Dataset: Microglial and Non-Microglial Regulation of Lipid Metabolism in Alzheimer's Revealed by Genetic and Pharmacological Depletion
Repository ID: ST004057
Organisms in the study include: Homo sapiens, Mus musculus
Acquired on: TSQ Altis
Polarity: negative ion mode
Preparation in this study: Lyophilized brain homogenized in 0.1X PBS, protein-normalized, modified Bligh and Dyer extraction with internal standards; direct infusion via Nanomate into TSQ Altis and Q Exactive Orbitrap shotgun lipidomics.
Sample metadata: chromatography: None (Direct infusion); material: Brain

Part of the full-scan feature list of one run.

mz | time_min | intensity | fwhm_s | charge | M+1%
815.8 | 0.72 | 4.4e4 | 13 | - | -
996.5 | 0.72 | 3.9e4 | 21 | - | -
992.8 | 0.72 | 3.5e4 | 6 | 1 | 85
665.0 | 0.73 | 7.0e4 | 15 | - | -
620.5 | 0.73 | 6.8e4 | 19 | - | -
604.8 | 0.73 | 6.7e4 | 18 | - | -
771.9 | 0.73 | 6.3e4 | 7 | - | -
802.0 | 0.73 | 5.7e4 | 15 | - | -
638.9 | 0.73 | 5.7e4 | 6 | - | -
626.0 | 0.73 | 5.4e4 | 11 | - | -
640.7 | 0.73 | 5.2e4 | 15 | - | -
642.8 | 0.73 | 5.1e4 | 6 | - | -
690.9 | 0.73 | 5.0e4 | 14 | - | -
628.1 | 0.73 | 4.5e4 | 10 | - | -
978.8 | 0.73 | 4.1e4 | 15 | - | -
977.5 | 0.73 | 3.9e4 | 9 | - | -
985.5 | 0.73 | 3.1e4 | 10 | - | -
897.5 | 0.75 | 6.6e4 | 22 | - | -
961.1 | 0.75 | 5.2e4 | 4 | - | -
626.9 | 0.75 | 5.2e4 | 18 | - | -
676.4 | 0.75 | 4.8e4 | 10 | - | -
870.9 | 0.75 | 4.7e4 | 7 | - | -
939.8 | 0.75 | 3.9e4 | 19 | - | -
877.0 | 0.76 | 7.0e4 | 6 | - | -
650.1 | 0.76 | 6.7e4 | 11 | - | -
631.3 | 0.76 | 6.7e4 | 11 | - | -
922.1 | 0.76 | 5.8e4 | 4 | - | -
800.1 | 0.76 | 5.1e4 | 6 | - | -
614.3 | 0.76 | 4.7e4 | 8 | - | -
999.4 | 0.76 | 3.5e4 | 4 | - | -
699.6 | 0.78 | 7.1e4 | 10 | - | -
625.4 | 0.78 | 5.0e4 | 17 | - | -
738.7 | 0.79 | 1.2e5 | 19 | - | -
724.7 | 0.79 | 8.2e4 | 6 | - | -
843.6 | 0.79 | 8.2e4 | 6 | - | -
753.7 | 0.79 | 7.5e4 | 11 | - | -
630.6 | 0.79 | 7.3e4 | 6 | - | -
643.3 | 0.79 | 7.0e4 | 4 | - | -
755.2 | 0.79 | 6.4e4 | 17 | - | -
623.6 | 0.79 | 5.2e4 | 11 | - | -
